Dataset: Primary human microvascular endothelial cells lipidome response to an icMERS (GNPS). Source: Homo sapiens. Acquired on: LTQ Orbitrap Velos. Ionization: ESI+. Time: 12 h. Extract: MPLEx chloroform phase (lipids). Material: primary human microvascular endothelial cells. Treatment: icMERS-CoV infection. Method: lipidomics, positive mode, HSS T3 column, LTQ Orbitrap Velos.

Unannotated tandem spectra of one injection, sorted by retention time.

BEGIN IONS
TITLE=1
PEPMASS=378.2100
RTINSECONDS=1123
361.303 100
360.361 79
227.246 17
195.214 11
322.048 11
333.287 10
350.419 10
305.336 9
115.111 8
343.257 8
END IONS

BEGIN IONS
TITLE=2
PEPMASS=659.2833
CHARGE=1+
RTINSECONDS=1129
642.526 100
641.559 42
651.046 16
459.284 9
460.295 8
547.520 6
624.674 5
END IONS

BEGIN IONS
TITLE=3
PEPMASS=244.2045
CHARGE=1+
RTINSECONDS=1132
227.172 100
226.241 77
167.216 22
123.098 10
209.205 10
207.046 9
189.221 8
212.248 7
169.093 6
140.929 5
END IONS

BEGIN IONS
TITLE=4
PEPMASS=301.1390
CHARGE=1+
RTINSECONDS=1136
217.137 100
283.299 51
149.194 20
189.197 17
245.133 15
175.199 10
284.353 9
140.151 7
227.208 7
259.163 7
END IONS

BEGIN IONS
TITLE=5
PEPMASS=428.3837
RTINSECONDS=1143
392.310 100
271.154 97
165.090 82
299.182 61
248.252 40
288.728 40
189.092 40
348.248 36
268.032 32
END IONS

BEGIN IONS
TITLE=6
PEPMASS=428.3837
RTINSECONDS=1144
411.359 100
410.299 33
383.353 22
365.264 18
341.154 14
299.170 11
393.285 9
392.362 6
373.294 6
382.448 5
END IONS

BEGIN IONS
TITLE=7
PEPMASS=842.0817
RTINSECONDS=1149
468.015 100
825.013 63
339.995 46
486.034 14
657.609 13
824.010 7
255.270 6
825.744 5
784.338 3
823.157 3
END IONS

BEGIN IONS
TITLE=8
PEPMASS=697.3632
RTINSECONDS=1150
639.408 100
591.294 41
680.464 39
689.050 24
679.553 19
323.273 18
637.395 13
689.740 9
638.744 9
592.305 8
END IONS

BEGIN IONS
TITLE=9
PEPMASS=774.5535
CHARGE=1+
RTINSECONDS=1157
757.682 100
255.224 36
756.967 12
387.388 4
END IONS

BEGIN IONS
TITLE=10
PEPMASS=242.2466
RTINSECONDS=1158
224.128 100
225.112 77
189.191 39
206.089 23
200.121 14
187.210 10
99.045 6
184.188 5
201.100 5
183.179 5
END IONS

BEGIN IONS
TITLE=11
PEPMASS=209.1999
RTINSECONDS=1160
191.035 100
149.023 76
167.066 36
163.136 9
181.203 8
153.154 8
182.182 7
135.093 6
123.131 6
END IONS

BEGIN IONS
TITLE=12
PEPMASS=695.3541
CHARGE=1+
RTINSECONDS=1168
686.659 100
677.716 28
678.612 26
637.518 8
309.361 6
308.319 5
184.041 5
635.456 4
310.315 4
665.461 4
END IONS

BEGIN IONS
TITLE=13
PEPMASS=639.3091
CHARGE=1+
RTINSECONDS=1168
583.247 100
527.184 31
582.243 21
639.312 21
369.181 13
526.182 13
611.323 12
394.088 8
395.090 6
393.085 4
END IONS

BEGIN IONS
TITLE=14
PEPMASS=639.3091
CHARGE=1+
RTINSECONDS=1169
583.285 100
582.361 20
611.349 18
527.214 3
369.183 2
END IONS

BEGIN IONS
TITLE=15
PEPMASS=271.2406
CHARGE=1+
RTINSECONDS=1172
253.224 100
215.107 55
175.200 26
161.127 25
201.113 25
149.150 23
147.124 21
229.249 17
187.179 14
109.099 13
END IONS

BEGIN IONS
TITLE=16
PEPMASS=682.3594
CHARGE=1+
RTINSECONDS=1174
665.477 100
637.349 58
255.246 10
673.853 3
END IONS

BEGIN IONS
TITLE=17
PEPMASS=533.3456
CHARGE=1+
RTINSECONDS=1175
515.445 100
392.328 72
516.548 56
475.460 34
421.396 29
473.391 27
524.873 24
477.233 17
474.355 15
497.354 14
END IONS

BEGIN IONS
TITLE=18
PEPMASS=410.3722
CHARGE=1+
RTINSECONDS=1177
392.340 100
352.317 72
393.309 49
369.111 23
374.396 17
365.389 13
350.267 13
123.043 8
354.354 7
137.969 6
END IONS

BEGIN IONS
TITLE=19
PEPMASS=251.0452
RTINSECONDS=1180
233.217 100
123.081 15
167.162 15
149.085 11
215.155 8
163.147 8
195.151 8
153.109 7
135.165 6
191.234 5
END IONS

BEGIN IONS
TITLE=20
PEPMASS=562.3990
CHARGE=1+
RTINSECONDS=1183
553.966 100
544.503 26
352.320 20
545.450 15
353.421 9
499.255 9
527.350 8
543.444 8
532.232 8
526.337 7
END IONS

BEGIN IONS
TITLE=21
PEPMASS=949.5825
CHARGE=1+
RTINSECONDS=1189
475.347 100
363.179 59
419.197 57
307.118 13
474.732 9
251.048 8
END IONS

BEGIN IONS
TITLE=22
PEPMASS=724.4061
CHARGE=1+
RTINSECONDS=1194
707.455 100
706.314 80
638.511 43
661.533 32
689.633 29
364.324 28
695.140 27
715.916 27
637.431 26
690.548 26
END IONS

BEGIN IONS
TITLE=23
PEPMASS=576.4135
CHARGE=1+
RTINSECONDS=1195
559.448 100
567.632 98
558.422 52
546.879 38
541.490 21
519.433 20
521.152 19
518.092 15
568.597 14
464.477 14
END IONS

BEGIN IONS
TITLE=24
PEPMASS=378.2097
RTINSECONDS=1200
360.290 100
109.101 87
227.078 69
195.098 68
275.274 63
124.078 62
131.893 58
97.926 55
END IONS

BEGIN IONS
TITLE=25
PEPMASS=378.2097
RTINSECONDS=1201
360.288 100
361.289 98
333.382 25
343.394 15
99.056 13
320.377 12
248.234 11
113.120 11
305.321 11
315.256 10
END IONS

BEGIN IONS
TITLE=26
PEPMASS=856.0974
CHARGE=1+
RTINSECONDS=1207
482.019 100
340.007 34
839.205 34
500.040 24
838.474 13
826.206 4
436.118 4
480.984 3
419.426 3
769.556 3
END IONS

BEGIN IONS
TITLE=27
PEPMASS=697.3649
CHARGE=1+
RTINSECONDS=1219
639.368 100
680.529 31
679.537 20
637.464 15
323.321 10
610.528 9
340.089 5
688.830 5
662.482 5
677.733 4
END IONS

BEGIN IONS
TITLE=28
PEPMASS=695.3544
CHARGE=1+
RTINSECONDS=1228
686.466 100
687.111 46
677.821 40
678.664 33
637.558 9
635.694 7
639.439 6
227.226 6
664.952 5
634.503 5
END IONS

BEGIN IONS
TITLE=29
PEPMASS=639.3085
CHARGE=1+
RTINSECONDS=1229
583.246 100
527.184 29
639.312 22
582.243 20
526.181 14
369.181 11
611.323 10
394.088 8
395.089 6
393.085 4
END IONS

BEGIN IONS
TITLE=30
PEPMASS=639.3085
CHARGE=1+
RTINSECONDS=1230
583.250 100
582.362 22
611.380 17
527.229 3
END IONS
